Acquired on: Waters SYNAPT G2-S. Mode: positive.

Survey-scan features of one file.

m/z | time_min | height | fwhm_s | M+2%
187.058 | 1.51 | 1.7e3 | 20 | -
243.073 | 1.51 | 1.4e3 | 15 | -
195.912 | 1.51 | 1.1e3 | 32 | -
182.997 | 1.51 | 7.3e2 | 20 | -
164.987 | 1.51 | 5.7e2 | 20 | -
144.993 | 1.51 | 5.5e2 | 23 | -
126.972 | 1.51 | 5.1e2 | 23 | -
380.088 | 1.51 | 3.8e2 | 15 | -
222.079 | 1.57 | 3.2e3 | 20 | -
212.103 | 1.57 | 2.1e3 | 23 | -
155.082 | 1.57 | 1.5e3 | 25 | -
113.964 | 1.57 | 1.1e3 | 52 | -
186.056 | 1.57 | 9.9e2 | 33 | -
165.016 | 1.57 | 8.5e2 | 16 | -
301.054 | 1.57 | 3.4e2 | 20 | -
152.033 | 1.65 | 3.0e3 | 32 | -
204.066 | 1.65 | 1.8e3 | 23 | -
111.056 | 1.65 | 1.5e3 | 15 | -
152.009 | 1.65 | 1.2e3 | 12 | -
144.066 | 1.70 | 3.2e3 | 17 | -
244.062 | 1.70 | 2.7e3 | 20 | -
181.049 | 1.78 | 3.0e3 | 32 | -
415.122 | 1.78 | 1.9e3 | 53 | -
292.084 | 1.78 | 1.3e3 | 20 | -
303.071 | 1.84 | 3.1e3 | 21 | -
261.089 | 1.84 | 2.6e3 | 24 | -
163.087 | 1.84 | 2.5e3 | 24 | -
237.087 | 1.84 | 2.3e3 | 17 | -
164.071 | 1.84 | 2.1e3 | 71 | -
211.144 | 1.84 | 1.8e3 | 42 | -
222.075 | 1.84 | 1.4e3 | 34 | -
137.071 | 1.84 | 1.3e3 | 17 | -
193.097 | 1.84 | 1.1e3 | 29 | -
149.072 | 1.84 | 9.8e2 | 17 | -
194.118 | 1.92 | 2.5e3 | 16 | -
169.134 | 1.92 | 2.4e3 | 21 | -
299.108 | 1.92 | 2.4e3 | 21 | -
234.077 | 1.92 | 2.3e3 | 29 | -
162.022 | 1.92 | 2.2e3 | 49 | -
140.071 | 1.92 | 2.1e3 | 29 | -
176.071 | 1.92 | 1.8e3 | 29 | -
167.118 | 1.92 | 1.8e3 | 20 | -
224.092 | 1.92 | 1.6e3 | 37 | -
122.060 | 1.92 | 1.1e3 | 42 | -
138.092 | 1.92 | 1.1e3 | 41 | -
283.073 | 1.98 | 3.2e3 | 25 | -
222.112 | 1.98 | 3.1e3 | 21 | -
241.069 | 1.98 | 2.8e3 | 16 | -
243.083 | 1.98 | 2.5e3 | 16 | -
189.124 | 1.98 | 2.0e3 | 29 | -
273.091 | 1.98 | 1.8e3 | 16 | -
183.113 | 2.04 | 3.2e3 | 17 | -
194.081 | 2.04 | 3.2e3 | 25 | -
257.100 | 2.04 | 3.1e3 | 24 | -
111.044 | 2.04 | 3.0e3 | 21 | -
227.139 | 2.04 | 2.9e3 | 33 | -
133.076 | 2.04 | 2.2e3 | 29 | -
178.086 | 2.04 | 1.8e3 | 34 | -
249.123 | 2.04 | 1.7e3 | 17 | -
168.080 | 2.04 | 1.6e3 | 41 | -
222.096 | 2.04 | 1.6e3 | 49 | -
108.045 | 2.04 | 1.4e3 | 24 | -
130.086 | 2.13 | 2.8e3 | 29 | -
165.055 | 2.13 | 2.4e3 | 29 | -
119.050 | 2.13 | 2.1e3 | 49 | -
210.075 | 2.13 | 1.8e3 | 32 | -
471.183 | 2.13 | 1.4e3 | 42 | -
441.173 | 2.13 | 1.3e3 | 42 | -
145.102 | 2.19 | 3.2e3 | 17 | -
135.117 | 2.19 | 3.0e3 | 32 | -
131.086 | 2.19 | 2.6e3 | 93 | -
193.122 | 2.19 | 2.6e3 | 22 | -
107.086 | 2.19 | 2.5e3 | 69 | -
211.132 | 2.19 | 2.3e3 | 12 | -
121.065 | 2.19 | 2.1e3 | 58 | -
302.103 | 2.19 | 1.9e3 | 34 | -
443.152 | 2.19 | 1.8e3 | 58 | -
128.062 | 2.19 | 1.4e3 | 54 | -
325.126 | 2.27 | 3.0e3 | 41 | -
181.086 | 2.27 | 2.8e3 | 49 | -
279.093 | 2.27 | 2.2e3 | 73 | -
441.137 | 2.27 | 2.2e3 | 41 | -
206.082 | 2.27 | 1.0e3 | 58 | -
145.029 | 2.41 | 2.0e3 | 29 | -
313.162 | 2.41 | 2.0e3 | 46 | -
369.116 | 2.41 | 1.5e3 | 34 | -
191.143 | 2.41 | 1.5e3 | 25 | -
173.132 | 2.41 | 9.3e2 | 73 | -
133.102 | 2.47 | 3.2e3 | 20 | -
328.118 | 2.47 | 2.8e3 | 17 | -
209.079 | 2.47 | 2.3e3 | 24 | -
351.142 | 2.47 | 2.0e3 | 42 | -
205.085 | 2.47 | 2.0e3 | 61 | -
227.125 | 2.53 | 3.2e3 | 20 | -
296.151 | 2.53 | 2.7e3 | 24 | -
455.188 | 2.53 | 1.9e3 | 20 | -
291.121 | 2.53 | 1.5e3 | 34 | -
162.112 | 2.53 | 1.3e3 | 37 | -
469.204 | 2.53 | 1.3e3 | 45 | -
215.107 | 2.53 | 1.2e3 | 57 | -
189.128 | 2.53 | 1.2e3 | 54 | -
381.115 | 2.61 | 3.2e3 | 41 | -
249.111 | 2.61 | 2.8e3 | 42 | -
357.187 | 2.61 | 2.7e3 | 32 | -
255.122 | 2.61 | 1.6e3 | 20 | -
201.128 | 2.61 | 1.3e3 | 70 | -
193.086 | 2.61 | 1.3e3 | 66 | -
141.069 | 2.61 | 1.2e3 | 53 | -
383.167 | 2.61 | 9.6e2 | 33 | -
231.101 | 2.61 | 8.4e2 | 25 | -
453.173 | 2.67 | 2.4e3 | 32 | -
237.111 | 2.67 | 1.6e3 | 41 | -
237.148 | 2.67 | 1.3e3 | 44 | -
487.215 | 2.67 | 1.1e3 | 37 | -
439.155 | 2.67 | 8.4e2 | 25 | -
267.158 | 2.67 | 8.3e2 | 24 | -
171.117 | 2.67 | 6.9e2 | 77 | -
167.107 | 2.75 | 1.8e3 | 74 | -
195.101 | 2.75 | 1.6e3 | 49 | -
139.076 | 2.75 | 1.4e3 | 61 | -
243.138 | 2.75 | 1.1e3 | 53 | -
173.096 | 2.81 | 2.5e3 | 37 | -
163.112 | 2.81 | 2.3e3 | 20 | -
290.140 | 2.81 | 2.0e3 | 52 | -
121.102 | 2.81 | 1.7e3 | 45 | -
177.128 | 2.81 | 1.4e3 | 37 | -
192.111 | 2.81 | 6.8e2 | 29 | -
346.132 | 2.89 | 2.3e3 | 25 | -
222.113 | 2.89 | 1.8e3 | 42 | -
175.075 | 2.89 | 9.1e2 | 69 | -
339.178 | 2.94 | 2.2e3 | 25 | -
325.161 | 2.94 | 1.5e3 | 17 | -
445.167 | 2.94 | 1.2e3 | 37 | -
194.118 | 3.00 | 2.3e3 | 20 | -
359.131 | 3.00 | 2.0e3 | 15 | -
208.101 | 3.00 | 9.7e2 | 24 | -
155.086 | 3.00 | 6.2e2 | 33 | -
421.109 | 3.08 | 3.0e3 | 20 | -
297.131 | 3.08 | 2.9e3 | 12 | -
253.142 | 3.08 | 2.9e3 | 45 | -
374.254 | 3.08 | 2.8e3 | 17 | -
235.133 | 3.08 | 2.8e3 | 20 | -
125.097 | 3.08 | 2.4e3 | 29 | -
221.117 | 3.08 | 1.7e3 | 20 | -
151.112 | 3.08 | 1.4e3 | 102 | -
338.161 | 3.08 | 1.3e3 | 45 | -
301.075 | 3.08 | 1.2e3 | 113 | -
321.149 | 3.08 | 9.8e2 | 32 | -
363.178 | 3.08 | 8.5e2 | 28 | -
229.086 | 3.08 | 8.5e2 | 42 | -
465.172 | 3.08 | 8.1e2 | 37 | -
369.188 | 3.08 | 6.0e2 | 20 | -
426.142 | 3.08 | 5.8e2 | 32 | -
210.120 | 3.08 | 5.1e2 | 28 | -
453.208 | 3.14 | 2.6e3 | 32 | -
405.115 | 3.14 | 2.1e3 | 42 | -
244.095 | 3.14 | 1.8e3 | 32 | -
316.152 | 3.14 | 1.8e3 | 28 | -
217.123 | 3.14 | 1.7e3 | 62 | -
418.279 | 3.14 | 1.5e3 | 21 | -
339.141 | 3.14 | 1.3e3 | 49 | -
199.112 | 3.14 | 7.9e2 | 94 | -
365.194 | 3.14 | 7.6e2 | 32 | -
201.956 | 3.14 | 6.6e2 | 102 | -
171.081 | 3.14 | 6.3e2 | 37 | -
410.150 | 3.14 | 6.1e2 | 25 | -
263.164 | 3.14 | 5.5e2 | 69 | -
413.265 | 3.22 | 2.5e3 | 173 | -
411.164 | 3.22 | 2.5e3 | 25 | -
191.070 | 3.22 | 1.9e3 | 25 | -
265.143 | 3.22 | 1.2e3 | 13 | -
393.153 | 3.22 | 9.6e2 | 17 | -
452.192 | 3.22 | 8.0e2 | 50 | -
348.147 | 3.22 | 7.9e2 | 37 | -
282.170 | 3.22 | 6.1e2 | 28 | -
224.128 | 3.22 | 6.1e2 | 32 | -
217.105 | 3.22 | 5.8e2 | 113 | -
323.182 | 3.22 | 4.7e2 | 41 | -
429.176 | 3.28 | 2.3e3 | 20 | -
177.091 | 3.28 | 2.1e3 | 17 | -
428.159 | 3.28 | 1.0e3 | 37 | -
187.112 | 3.28 | 1.0e3 | 101 | -
484.183 | 3.28 | 8.8e2 | 21 | -
309.168 | 3.28 | 6.9e2 | 57 | -
223.066 | 3.28 | 6.3e2 | 32 | -
207.113 | 3.28 | 5.3e2 | 48 | -
229.156 | 3.28 | 4.4e2 | 25 | -
130.066 | 3.36 | 3.2e3 | 15 | -
253.105 | 3.36 | 2.9e3 | 32 | -
241.141 | 3.36 | 2.3e3 | 28 | -
367.135 | 3.36 | 2.1e3 | 15 | -
273.167 | 3.36 | 1.9e3 | 15 | -
111.081 | 3.36 | 1.5e3 | 17 | -
149.060 | 3.36 | 1.4e3 | 20 | -
132.081 | 3.36 | 1.2e3 | 28 | -
453.177 | 3.36 | 1.1e3 | 80 | -
279.120 | 3.36 | 1.0e3 | 28 | -
167.071 | 3.36 | 9.8e2 | 53 | -
303.076 | 3.36 | 7.9e2 | 25 | -
173.079 | 3.36 | 7.1e2 | 117 | -
187.127 | 3.36 | 4.7e2 | 161 | -
277.104 | 3.42 | 2.4e3 | 25 | -
262.109 | 3.42 | 2.3e3 | 12 | -
231.100 | 3.42 | 1.9e3 | 28 | -
203.106 | 3.42 | 1.3e3 | 33 | -
229.141 | 3.42 | 1.3e3 | 33 | -
471.218 | 3.42 | 9.1e2 | 17 | -
261.148 | 3.42 | 9.0e2 | 72 | -
429.167 | 3.42 | 8.8e2 | 40 | -
698.305 | 3.48 | 3.1e3 | 12 | -
291.120 | 3.48 | 2.4e3 | 12 | -
697.905 | 3.48 | 2.3e3 | 20 | -
277.141 | 3.48 | 1.4e3 | 131 | -
169.123 | 3.48 | 1.2e3 | 17 | -
236.167 | 3.48 | 1.2e3 | 33 | -
409.183 | 3.48 | 9.6e2 | 33 | -
123.117 | 3.48 | 8.7e2 | 65 | -
283.110 | 3.48 | 6.3e2 | 44 | -
249.148 | 3.48 | 4.5e2 | 37 | -
315.128 | 3.56 | 1.9e3 | 20 | -
209.078 | 3.56 | 1.9e3 | 25 | -
235.168 | 3.56 | 1.5e3 | 40 | -
295.188 | 3.56 | 1.4e3 | 57 | -
109.102 | 3.56 | 1.2e3 | 94 | -
409.218 | 3.56 | 7.6e2 | 53 | -
225.044 | 3.62 | 2.4e3 | 20 | -
321.167 | 3.62 | 2.3e3 | 17 | -
231.061 | 3.62 | 1.2e3 | 37 | -
427.228 | 3.62 | 1.2e3 | 20 | -
158.961 | 3.62 | 8.4e2 | 125 | -
394.195 | 3.69 | 2.1e3 | 24 | -
402.284 | 3.69 | 1.7e3 | 52 | -
267.156 | 3.69 | 1.5e3 | 33 | -
225.125 | 3.69 | 1.1e3 | 21 | -
341.155 | 3.69 | 7.4e2 | 35 | -
305.136 | 3.75 | 1.5e3 | 28 | -
307.152 | 3.75 | 1.5e3 | 28 | -
181.122 | 3.75 | 7.0e2 | 57 | -
431.189 | 3.75 | 5.5e2 | 33 | -
130.065 | 3.83 | 3.1e3 | 15 | -
239.090 | 3.83 | 2.9e3 | 15 | -
421.147 | 3.83 | 2.3e3 | 15 | -
401.141 | 3.83 | 1.8e3 | 23 | -
247.100 | 3.83 | 1.7e3 | 45 | -
507.241 | 3.83 | 1.6e3 | 20 | -
185.132 | 3.83 | 5.0e2 | 81 | -
336.182 | 3.83 | 5.0e2 | 37 | -
355.172 | 3.89 | 3.0e3 | 20 | -
497.126 | 3.89 | 2.9e3 | 20 | 67
211.132 | 3.89 | 2.3e3 | 32 | -
313.162 | 3.89 | 2.0e3 | 25 | -
205.086 | 3.89 | 1.9e3 | 12 | -
300.126 | 3.89 | 5.0e2 | 41 | -
474.201 | 3.89 | 4.6e2 | 44 | -
443.153 | 3.95 | 2.7e3 | 32 | -
185.115 | 3.95 | 2.4e3 | 15 | -
161.060 | 3.95 | 1.6e3 | 33 | -
109.065 | 3.95 | 1.6e3 | 24 | -
177.091 | 3.95 | 1.6e3 | 15 | -
131.050 | 3.95 | 1.4e3 | 25 | -
408.137 | 3.95 | 1.2e3 | 20 | -
144.992 | 3.95 | 8.6e2 | 178 | -
187.076 | 3.95 | 5.0e2 | 33 | -
153.067 | 3.95 | 4.8e2 | 81 | -
351.141 | 3.95 | 4.5e2 | 33 | -
179.067 | 3.95 | 4.5e2 | 57 | -
195.088 | 3.95 | 4.3e2 | 60 | -
145.065 | 4.03 | 3.1e3 | 25 | -
284.185 | 4.03 | 2.9e3 | 17 | -
273.076 | 4.03 | 2.5e3 | 20 | -
317.134 | 4.03 | 1.2e3 | 20 | -
136.931 | 4.03 | 1.1e3 | 89 | -
199.181 | 4.03 | 5.7e2 | 105 | -
156.043 | 4.03 | 3.8e2 | 20 | -
124.956 | 4.03 | 3.5e2 | 37 | -
332.188 | 4.03 | 3.1e2 | 33 | -
423.126 | 4.09 | 2.8e3 | 28 | -
205.122 | 4.09 | 2.0e3 | 32 | -
301.119 | 4.09 | 1.7e3 | 13 | -
239.164 | 4.09 | 4.7e2 | 108 | -
456.191 | 4.09 | 4.5e2 | 33 | -
247.094 | 4.17 | 1.5e3 | 25 | -
235.132 | 4.17 | 1.5e3 | 25 | -
523.252 | 4.17 | 1.4e3 | 28 | -
287.087 | 4.17 | 1.2e3 | 28 | -
407.203 | 4.17 | 9.6e2 | 33 | -
309.081 | 4.17 | 7.6e2 | 28 | -
319.151 | 4.17 | 7.1e2 | 24 | -
183.116 | 4.17 | 6.8e2 | 28 | -
411.126 | 4.17 | 5.2e2 | 17 | -
231.139 | 4.17 | 4.1e2 | 28 | -
123.044 | 4.17 | 3.5e2 | 81 | -
151.075 | 4.22 | 3.1e3 | 17 | -
326.196 | 4.22 | 2.7e3 | 13 | -
182.058 | 4.22 | 2.4e3 | 17 | -
140.069 | 4.22 | 2.2e3 | 190 | -
399.161 | 4.22 | 2.2e3 | 17 | -
374.253 | 4.22 | 1.8e3 | 13 | -
451.194 | 4.22 | 1.7e3 | 44 | -
195.100 | 4.22 | 1.4e3 | 25 | -
318.170 | 4.22 | 1.2e3 | 20 | -
469.170 | 4.22 | 9.8e2 | 25 | -
234.119 | 4.22 | 7.4e2 | 40 | -
136.048 | 4.22 | 6.2e2 | 60 | -
365.193 | 4.22 | 4.0e2 | 68 | -
457.203 | 4.30 | 3.0e3 | 15 | -
337.162 | 4.30 | 2.3e3 | 20 | -
473.198 | 4.30 | 2.0e3 | 48 | -
279.156 | 4.30 | 1.3e3 | 32 | -
294.169 | 4.30 | 1.2e3 | 28 | -
397.145 | 4.36 | 3.2e3 | 17 | -
318.227 | 4.36 | 2.2e3 | 12 | -
467.152 | 4.36 | 1.0e3 | 24 | -
250.901 | 4.36 | 4.2e2 | 37 | -
413.141 | 4.42 | 3.0e3 | 15 | -
180.102 | 4.42 | 2.0e3 | 24 | -
164.065 | 4.42 | 2.0e3 | 15 | -
303.170 | 4.42 | 1.5e3 | 20 | -
237.110 | 4.42 | 1.4e3 | 20 | -
453.172 | 4.42 | 1.2e3 | 32 | -
307.152 | 4.42 | 5.6e2 | 36 | -
409.181 | 4.50 | 2.8e3 | 13 | -
265.144 | 4.50 | 2.8e3 | 20 | -
203.070 | 4.50 | 2.5e3 | 20 | -
208.134 | 4.50 | 2.4e3 | 20 | -
229.155 | 4.50 | 1.3e3 | 12 | -
239.087 | 4.50 | 3.1e2 | 48 | -
211.132 | 4.56 | 3.1e3 | 20 | -
451.154 | 4.56 | 3.1e3 | 17 | -
195.138 | 4.56 | 3.1e3 | 28 | -
177.128 | 4.56 | 2.6e3 | 21 | -
217.123 | 4.56 | 2.3e3 | 48 | -
469.203 | 4.56 | 2.1e3 | 25 | -
157.101 | 4.56 | 1.9e3 | 24 | -
460.101 | 4.56 | 1.8e3 | 12 | -
219.101 | 4.56 | 1.3e3 | 24 | -
248.126 | 4.56 | 1.2e3 | 17 | -
370.106 | 4.56 | 9.3e2 | 17 | -
123.117 | 4.56 | 7.3e2 | 28 | -
289.104 | 4.64 | 2.4e3 | 28 | -
227.127 | 4.64 | 2.0e3 | 17 | -
339.177 | 4.64 | 1.7e3 | 13 | -
209.940 | 4.64 | 8.0e2 | 89 | -
201.164 | 4.64 | 3.3e2 | 36 | -
148.112 | 4.70 | 2.3e3 | 25 | -
407.130 | 4.70 | 2.1e3 | 16 | -
297.167 | 4.70 | 1.6e3 | 63 | -
189.127 | 4.70 | 1.6e3 | 32 | -
387.161 | 4.70 | 1.4e3 | 25 | -
207.138 | 4.70 | 8.7e2 | 35 | -
114.972 | 4.70 | 7.6e2 | 92 | -
364.060 | 4.78 | 2.2e3 | 20 | -
161.060 | 4.78 | 9.2e2 | 15 | -
193.085 | 4.78 | 9.0e2 | 25 | -
231.137 | 4.78 | 6.3e2 | 32 | -
179.106 | 4.78 | 3.7e2 | 61 | -
486.232 | 4.83 | 2.4e3 | 23 | -
223.095 | 4.83 | 1.9e3 | 20 | -
279.121 | 4.83 | 1.8e3 | 16 | -
356.242 | 4.83 | 1.3e3 | 41 | -
126.972 | 4.83 | 1.2e3 | 165 | -
142.967 | 4.83 | 7.2e2 | 174 | -
149.024 | 4.83 | 4.8e2 | 23 | -
101.940 | 4.83 | 3.5e2 | 53 | -
116.976 | 4.83 | 3.0e2 | 36 | -
476.248 | 4.89 | 3.2e3 | 28 | -
163.075 | 4.89 | 2.7e3 | 20 | -
191.143 | 4.89 | 1.1e3 | 15 | -
218.928 | 4.89 | 1.0e3 | 120 | -
323.183 | 4.89 | 9.8e2 | 15 | -
237.935 | 4.89 | 5.9e2 | 60 | -
304.081 | 4.89 | 4.3e2 | 23 | -
211.133 | 4.97 | 9.6e2 | 16 | -
167.917 | 4.97 | 8.7e2 | 68 | -
318.169 | 4.97 | 5.8e2 | 28 | -
196.913 | 4.97 | 4.4e2 | 104 | -
174.128 | 4.97 | 3.7e2 | 25 | -
125.060 | 4.97 | 2.6e2 | 28 | -
312.087 | 4.97 | 2.5e2 | 25 | -
457.203 | 5.03 | 3.0e3 | 20 | -
413.141 | 5.03 | 2.5e3 | 25 | -
165.091 | 5.03 | 2.4e3 | 28 | -
151.076 | 5.03 | 2.4e3 | 21 | -
371.203 | 5.03 | 2.0e3 | 16 | -
223.169 | 5.03 | 1.8e3 | 33 | -
281.173 | 5.03 | 1.0e3 | 36 | -
123.117 | 5.03 | 5.0e2 | 16 | -
263.164 | 5.03 | 3.8e2 | 32 | -
193.916 | 5.03 | 3.3e2 | 51 | -
232.986 | 5.03 | 2.9e2 | 44 | -
121.102 | 5.11 | 2.3e3 | 16 | -
173.096 | 5.11 | 2.2e3 | 16 | -
163.112 | 5.11 | 2.1e3 | 16 | -
125.987 | 5.11 | 1.4e3 | 224 | -
167.107 | 5.11 | 1.3e3 | 28 | -
109.065 | 5.11 | 1.0e3 | 16 | -
158.962 | 5.11 | 8.0e2 | 105 | -
113.964 | 5.16 | 2.9e3 | 210 | -
371.168 | 5.16 | 1.8e3 | 16 | -
395.253 | 5.16 | 1.6e3 | 28 | -
